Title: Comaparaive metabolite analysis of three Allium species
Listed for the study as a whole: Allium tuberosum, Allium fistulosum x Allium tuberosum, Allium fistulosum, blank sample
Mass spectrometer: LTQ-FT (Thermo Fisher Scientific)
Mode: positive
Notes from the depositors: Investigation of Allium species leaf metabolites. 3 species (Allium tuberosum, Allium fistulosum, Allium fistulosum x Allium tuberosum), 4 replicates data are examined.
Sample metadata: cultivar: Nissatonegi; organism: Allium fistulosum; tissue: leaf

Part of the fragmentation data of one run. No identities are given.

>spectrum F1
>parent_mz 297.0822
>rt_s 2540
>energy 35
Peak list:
281.073 (1.00)

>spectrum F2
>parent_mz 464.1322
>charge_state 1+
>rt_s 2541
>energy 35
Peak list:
195.028 (1.00)
209.205 (0.95)
446.453 (0.72)
445.484 (0.71)
428.113 (0.47)
193.179 (0.39)
194.120 (0.38)
415.372 (0.26)
421.680 (0.26)
368.277 (0.25)
196.201 (0.24)
449.050 (0.24)
431.806 (0.23)
372.116 (0.23)
324.017 (0.22)
364.408 (0.21)
422.899 (0.21)
324.906 (0.18)

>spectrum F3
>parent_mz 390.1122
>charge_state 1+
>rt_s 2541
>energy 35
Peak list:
307.943 (1.00)
372.313 (0.77)
346.376 (0.37)
371.205 (0.36)
164.044 (0.30)
375.098 (0.25)
347.387 (0.23)
298.064 (0.22)
165.151 (0.22)
367.062 (0.18)
322.134 (0.17)
334.917 (0.16)
375.794 (0.15)
348.392 (0.14)
354.169 (0.14)
207.102 (0.11)
222.889 (0.10)
322.830 (0.10)

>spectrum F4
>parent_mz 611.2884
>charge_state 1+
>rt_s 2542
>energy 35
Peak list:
449.232 (1.00)
398.275 (0.92)
397.253 (0.43)
448.199 (0.43)
578.245 (0.32)
450.295 (0.18)
399.284 (0.15)
437.187 (0.13)
195.112 (0.13)
366.213 (0.11)
369.219 (0.09)
579.268 (0.08)
436.209 (0.07)
196.115 (0.06)
236.158 (0.05)
368.217 (0.05)
365.237 (0.05)
593.392 (0.04)

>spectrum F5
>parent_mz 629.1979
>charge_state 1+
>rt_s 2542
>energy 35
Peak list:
372.034 (1.00)
370.944 (0.78)
610.608 (0.72)
356.030 (0.67)
593.638 (0.58)
223.139 (0.52)
611.362 (0.45)
355.206 (0.44)
446.017 (0.43)
584.725 (0.27)
207.210 (0.22)
592.453 (0.21)
445.139 (0.19)
416.148 (0.19)
267.011 (0.18)
605.652 (0.17)
449.450 (0.17)
370.289 (0.17)

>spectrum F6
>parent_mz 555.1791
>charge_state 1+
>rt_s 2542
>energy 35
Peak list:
538.233 (1.00)
548.642 (0.63)
537.204 (0.51)
407.286 (0.37)
542.017 (0.37)
510.585 (0.30)
505.360 (0.26)
543.244 (0.26)
533.484 (0.25)
525.403 (0.22)
466.781 (0.22)
426.681 (0.21)
519.351 (0.21)
504.671 (0.21)
468.571 (0.20)
360.266 (0.20)
429.119 (0.20)
539.325 (0.19)

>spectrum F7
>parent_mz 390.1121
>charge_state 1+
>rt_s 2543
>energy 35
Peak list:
307.978 (1.00)
371.366 (0.52)
372.315 (0.48)
164.112 (0.45)
376.059 (0.37)
354.362 (0.29)
330.726 (0.26)
332.654 (0.26)
344.235 (0.23)
335.343 (0.20)
375.052 (0.15)
321.930 (0.14)
171.088 (0.13)
317.166 (0.13)
137.179 (0.12)
334.708 (0.10)
348.990 (0.10)
164.991 (0.10)

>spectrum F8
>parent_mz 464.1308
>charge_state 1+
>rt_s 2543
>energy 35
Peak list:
195.086 (1.00)
209.190 (0.78)
194.149 (0.49)
192.958 (0.31)
208.239 (0.24)
399.829 (0.21)
428.296 (0.19)
349.268 (0.18)
435.271 (0.16)
422.991 (0.16)
427.526 (0.16)
426.920 (0.15)
418.375 (0.14)
210.262 (0.14)
446.456 (0.14)
410.197 (0.13)
323.660 (0.11)
287.846 (0.10)

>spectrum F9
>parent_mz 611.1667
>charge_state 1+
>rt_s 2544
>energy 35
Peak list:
449.202 (1.00)
398.254 (0.99)
397.247 (0.45)
448.216 (0.38)
578.260 (0.33)
450.204 (0.15)
195.161 (0.14)
399.346 (0.13)
437.169 (0.11)
366.354 (0.11)
369.187 (0.10)
365.338 (0.07)
196.189 (0.06)
236.184 (0.06)
436.222 (0.06)
579.280 (0.06)
368.218 (0.05)
592.297 (0.05)

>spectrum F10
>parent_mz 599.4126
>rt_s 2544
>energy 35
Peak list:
221.109 (1.00)
391.278 (0.41)
581.433 (0.40)
507.410 (0.39)
427.405 (0.24)
419.270 (0.17)
299.304 (0.16)
203.188 (0.14)
441.295 (0.08)
373.209 (0.08)
247.290 (0.08)
543.429 (0.08)
287.326 (0.08)
563.616 (0.07)
209.081 (0.07)
453.316 (0.06)
525.288 (0.06)
211.029 (0.06)

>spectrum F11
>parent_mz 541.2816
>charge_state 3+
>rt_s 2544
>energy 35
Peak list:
736.555 (1.00)
491.357 (0.13)
509.692 (0.08)
737.386 (0.08)
525.784 (0.05)
497.839 (0.04)
680.466 (0.03)

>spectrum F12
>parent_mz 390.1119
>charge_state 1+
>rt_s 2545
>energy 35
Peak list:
307.964 (1.00)
372.260 (0.96)
371.440 (0.63)
375.907 (0.38)
362.035 (0.32)
164.165 (0.27)
375.173 (0.25)
290.208 (0.24)
285.304 (0.23)
382.268 (0.22)
353.886 (0.22)
264.246 (0.20)
380.825 (0.17)
322.125 (0.17)
306.192 (0.17)
254.979 (0.15)
349.191 (0.13)
212.089 (0.10)
